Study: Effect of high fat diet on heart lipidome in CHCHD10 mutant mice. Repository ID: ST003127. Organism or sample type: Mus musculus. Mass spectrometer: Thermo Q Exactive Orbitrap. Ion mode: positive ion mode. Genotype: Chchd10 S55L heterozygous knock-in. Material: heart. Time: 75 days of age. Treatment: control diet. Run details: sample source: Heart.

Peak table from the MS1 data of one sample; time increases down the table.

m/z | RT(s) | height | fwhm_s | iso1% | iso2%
781.458 | 1359 | 3.1e6 | 8 | 47 | 11
531.407 | 1359 | 2.7e6 | 206 | 38 | -
370.404 | 1359 | 9.7e5 | 8 | 33 | -
900.741 | 1359 | 5.9e5 | 9 | 48 | 30
1034.816 | 1359 | 4.9e5 | 14 | 63 | -
930.723 | 1359 | 4.3e5 | 19 | - | -
1187.750 | 1359 | 3.7e5 | 10 | 66 | -
817.710 | 1359 | 3.6e5 | 18 | - | -
651.525 | 1359 | 3.6e5 | 5 | - | -
367.320 | 1359 | 2.8e5 | 8 | - | -
982.784 | 1359 | 2.7e5 | 9 | - | -
808.702 | 1359 | 2.4e5 | 20 | - | -
468.389 | 1359 | 1.9e5 | 25 | - | -
874.724 | 1360 | 1.6e6 | 10 | 51 | 21
282.279 | 1360 | 3.1e5 | 47 | - | -
984.798 | 1360 | 2.4e5 | 6 | - | -
755.655 | 1360 | 2.1e5 | 11 | - | -
804.670 | 1360 | 2.0e5 | 8 | - | -
607.565 | 1361 | 3.4e6 | 12 | 46 | -
634.541 | 1361 | 1.5e6 | 11 | 43 | -
633.581 | 1361 | 1.1e6 | 9 | 50 | -
676.658 | 1361 | 8.3e5 | 12 | 53 | -
369.336 | 1361 | 6.1e5 | 7 | 20 | -
852.485 | 1361 | 3.4e5 | 12 | - | -
782.685 | 1361 | 2.8e5 | 22 | 66 | -
748.790 | 1361 | 2.8e5 | 9 | - | -
739.055 | 1361 | 2.7e5 | 43 | - | -
702.637 | 1361 | 2.5e5 | 20 | - | -
339.345 | 1361 | 2.4e5 | 26 | - | -
649.519 | 1362 | 2.4e6 | 26 | 50 | -
620.706 | 1362 | 1.7e6 | 8 | 43 | 10
815.701 | 1362 | 1.5e6 | 14 | 58 | -
341.304 | 1362 | 1.4e6 | 13 | 23 | -
639.647 | 1362 | 1.2e6 | 8 | 21 | -
720.650 | 1362 | 7.6e5 | 8 | 61 | -
712.682 | 1362 | 6.2e5 | 11 | 61 | -
682.670 | 1362 | 6.0e5 | 13 | 65 | -
658.647 | 1362 | 4.7e5 | 12 | - | -
660.951 | 1362 | 4.1e5 | 23 | - | -
798.680 | 1362 | 3.8e5 | 18 | 35 | -
659.653 | 1362 | 3.7e5 | 9 | - | -
264.268 | 1362 | 3.6e5 | 11 | - | -
855.743 | 1362 | 3.3e5 | 15 | - | -
912.763 | 1362 | 3.0e5 | 15 | 62 | -
340.292 | 1362 | 2.6e5 | 25 | - | -
830.687 | 1362 | 2.5e5 | 5 | - | -
675.004 | 1362 | 2.5e5 | 12 | - | -
931.726 | 1362 | 2.3e5 | 19 | - | -
746.565 | 1362 | 2.2e5 | 20 | - | -
824.732 | 1362 | 2.0e5 | 11 | - | -
1058.835 | 1363 | 3.0e6 | 9 | 69 | 27
609.581 | 1363 | 1.5e6 | 8 | 49 | 11
591.571 | 1363 | 1.3e6 | 8 | 43 | -
614.623 | 1363 | 1.2e6 | 8 | 33 | -
565.554 | 1363 | 1.2e6 | 7 | 46 | -
672.625 | 1363 | 1.1e6 | 7 | 40 | -
583.566 | 1363 | 1.1e6 | 9 | 40 | -
587.504 | 1363 | 7.9e5 | 11 | 61 | -
837.729 | 1363 | 7.9e5 | 7 | 48 | -
1010.814 | 1363 | 4.9e5 | 8 | 63 | -
1041.807 | 1363 | 4.1e5 | 5 | 74 | -
886.749 | 1363 | 3.8e5 | 11 | 67 | -
383.330 | 1363 | 3.7e5 | 18 | - | -
738.058 | 1363 | 3.1e5 | 65 | - | -
742.615 | 1363 | 2.7e5 | 21 | - | -
864.872 | 1363 | 2.6e5 | 11 | 58 | -
594.619 | 1363 | 2.3e5 | 5 | - | -
643.529 | 1363 | 2.2e5 | 9 | - | -
737.748 | 1364 | 3.1e6 | 8 | 51 | 16
751.764 | 1364 | 3.0e6 | 7 | 54 | 18
694.681 | 1364 | 2.4e6 | 8 | 52 | -
708.697 | 1364 | 1.7e6 | 8 | 41 | -
723.732 | 1364 | 1.4e6 | 9 | 52 | -
932.788 | 1364 | 4.0e5 | 13 | 53 | -
1031.819 | 1364 | 2.2e5 | 9 | - | -
290.269 | 1364 | 2.1e5 | 20 | - | -
814.632 | 1364 | 2.1e5 | 11 | - | -
570.545 | 1364 | 2.1e5 | 8 | - | -
760.642 | 1364 | 2.0e5 | 26 | - | -
512.416 | 1364 | 1.9e5 | 64 | - | -
605.550 | 1366 | 1.6e6 | 8 | 44 | -
608.633 | 1366 | 1.5e6 | 7 | 36 | -
944.738 | 1366 | 4.7e5 | 21 | 62 | -
663.948 | 1366 | 4.4e5 | 63 | - | -
617.584 | 1366 | 4.1e5 | 8 | 40 | -
1084.850 | 1366 | 3.1e5 | 7 | - | -
881.759 | 1366 | 2.8e5 | 20 | 76 | -
670.598 | 1366 | 2.4e5 | 11 | - | -
613.518 | 1366 | 2.4e5 | 7 | - | -
696.613 | 1366 | 2.1e5 | 5 | - | -
809.705 | 1366 | 1.9e5 | 14 | - | -
547.472 | 1367 | 1.8e6 | 9 | 36 | -
1129.315 | 1367 | 1.0e6 | 7 | 85 | 57
1032.820 | 1367 | 9.9e5 | 9 | 68 | -
651.535 | 1367 | 9.0e5 | 19 | 51 | -
1128.315 | 1367 | 8.4e5 | 8 | - | -
890.781 | 1367 | 6.5e5 | 14 | 61 | -
635.595 | 1367 | 6.4e5 | 11 | 51 | -
822.717 | 1367 | 2.5e5 | 13 | - | -
564.428 | 1367 | 2.3e5 | 28 | - | -
722.628 | 1367 | 2.0e5 | 8 | - | -
515.412 | 1367 | 2.0e5 | 22 | - | -
872.709 | 1368 | 8.3e5 | 8 | 57 | -
916.796 | 1368 | 4.3e5 | 15 | 57 | -
626.606 | 1368 | 3.4e5 | 11 | - | -
676.999 | 1368 | 3.1e5 | 46 | - | -
834.717 | 1368 | 2.9e5 | 14 | 80 | -
856.747 | 1368 | 2.4e5 | 11 | - | -
634.722 | 1368 | 2.1e5 | 6 | - | -
907.777 | 1368 | 2.1e5 | 9 | - | -
600.588 | 1368 | 1.9e5 | 9 | - | -
704.690 | 1369 | 5.9e5 | 9 | 45 | -
796.700 | 1369 | 5.3e5 | 11 | 52 | -
1171.753 | 1369 | 5.2e5 | 9 | 62 | 25
860.733 | 1369 | 3.9e5 | 16 | - | -
853.495 | 1369 | 3.7e5 | 5 | - | -
652.624 | 1369 | 3.3e5 | 7 | 65 | -
783.572 | 1369 | 2.6e5 | 15 | - | -
819.529 | 1369 | 2.5e5 | 7 | - | -
732.615 | 1369 | 1.8e5 | 11 | - | -
835.486 | 1370 | 6.0e5 | 21 | - | -
708.648 | 1370 | 3.3e5 | 7 | - | -
619.529 | 1370 | 2.9e5 | 14 | - | -
384.419 | 1370 | 2.3e5 | 6 | - | -
656.617 | 1370 | 1.9e5 | 8 | - | -
699.594 | 1371 | 4.6e5 | 9 | 43 | -
682.635 | 1371 | 3.4e5 | 14 | 56 | -
958.755 | 1371 | 2.3e5 | 11 | - | -
828.649 | 1373 | 1.7e6 | 8 | 65 | 19
684.613 | 1373 | 1.7e6 | 14 | 48 | -
782.570 | 1373 | 4.7e5 | 40 | - | -
840.728 | 1373 | 2.1e5 | 12 | 73 | -
812.616 | 1374 | 6.2e5 | 29 | - | -
726.695 | 1374 | 4.3e5 | 9 | 57 | -
853.518 | 1374 | 2.9e5 | 12 | - | -
537.536 | 1374 | 2.8e5 | 39 | - | -
570.457 | 1374 | 2.7e5 | 11 | - | -
605.530 | 1374 | 2.1e5 | 9 | - | -
664.659 | 1375 | 3.1e6 | 11 | 48 | 11
646.649 | 1375 | 2.1e6 | 12 | 53 | 12
696.685 | 1375 | 1.0e6 | 9 | 53 | 20
892.717 | 1375 | 8.3e5 | 8 | 67 | 19
636.555 | 1375 | 6.5e5 | 13 | 40 | -
794.620 | 1375 | 3.5e5 | 8 | - | -
820.846 | 1375 | 2.8e5 | 12 | - | -
633.531 | 1375 | 1.9e5 | 16 | - | -
936.930 | 1375 | 1.8e5 | 9 | - | -
1068.348 | 1376 | 3.8e6 | 8 | 100 | 97
616.537 | 1376 | 3.0e5 | 6 | - | -
713.643 | 1376 | 1.9e5 | 6 | - | -
782.644 | 1377 | 9.7e5 | 7 | 58 | -
710.629 | 1377 | 9.4e5 | 11 | 57 | 19
622.649 | 1377 | 4.7e5 | 8 | 52 | -
785.588 | 1377 | 4.3e5 | 9 | - | -
1004.803 | 1377 | 2.9e5 | 6 | 80 | -
565.566 | 1377 | 2.1e5 | 12 | - | -
549.487 | 1378 | 1.3e6 | 9 | 36 | -
736.644 | 1378 | 9.4e5 | 11 | 47 | 21
762.660 | 1378 | 7.0e5 | 15 | - | -
589.520 | 1378 | 3.3e5 | 9 | - | -
584.561 | 1378 | 3.3e5 | 8 | - | -
908.789 | 1378 | 3.2e5 | 5 | 38 | -
687.626 | 1378 | 3.0e5 | 6 | 46 | -
695.010 | 1378 | 2.5e5 | 80 | - | -
789.676 | 1378 | 2.3e5 | 6 | - | -
559.509 | 1378 | 2.0e5 | 7 | - | -
862.747 | 1380 | 5.9e5 | 14 | - | -
836.732 | 1380 | 4.7e5 | 21 | - | -
636.701 | 1380 | 4.5e5 | 7 | - | -
914.780 | 1380 | 4.1e5 | 14 | - | -
736.061 | 1380 | 3.0e5 | 79 | - | -
838.747 | 1380 | 2.9e5 | 9 | 55 | -
786.660 | 1380 | 2.8e5 | 7 | - | -
698.628 | 1380 | 2.7e5 | 6 | - | -
809.490 | 1381 | 2.8e6 | 8 | 42 | -
722.664 | 1381 | 1.1e6 | 9 | - | -
273.257 | 1382 | 7.8e5 | 9 | - | -
696.650 | 1382 | 7.6e5 | 11 | 43 | -
259.241 | 1382 | 6.0e5 | 7 | - | -
777.617 | 1383 | 3.3e6 | 9 | 71 | 22
813.593 | 1383 | 2.9e6 | 9 | - | -
575.408 | 1383 | 2.7e6 | 8 | 42 | -
838.669 | 1383 | 2.3e6 | 8 | - | -
373.237 | 1383 | 2.1e6 | 8 | 17 | -
796.554 | 1383 | 2.0e6 | 7 | - | -
319.190 | 1383 | 1.3e6 | 7 | - | -
563.409 | 1383 | 1.3e6 | 8 | - | -
950.733 | 1383 | 1.2e6 | 5 | 52 | -
662.948 | 1383 | 1.1e6 | 309 | - | -
439.283 | 1383 | 1.1e6 | 8 | - | -
823.657 | 1383 | 1.1e6 | 8 | - | -
463.429 | 1383 | 1.0e6 | 7 | 33 | -
824.661 | 1383 | 9.4e5 | 7 | - | -
643.472 | 1383 | 9.3e5 | 6 | - | -
381.351 | 1383 | 8.8e5 | 8 | - | -
383.367 | 1383 | 7.2e5 | 7 | - | -
359.221 | 1383 | 4.0e5 | 5 | - | -
423.289 | 1383 | 3.9e5 | 7 | - | -
367.335 | 1383 | 3.7e5 | 9 | - | -
435.398 | 1383 | 3.4e5 | 7 | - | -
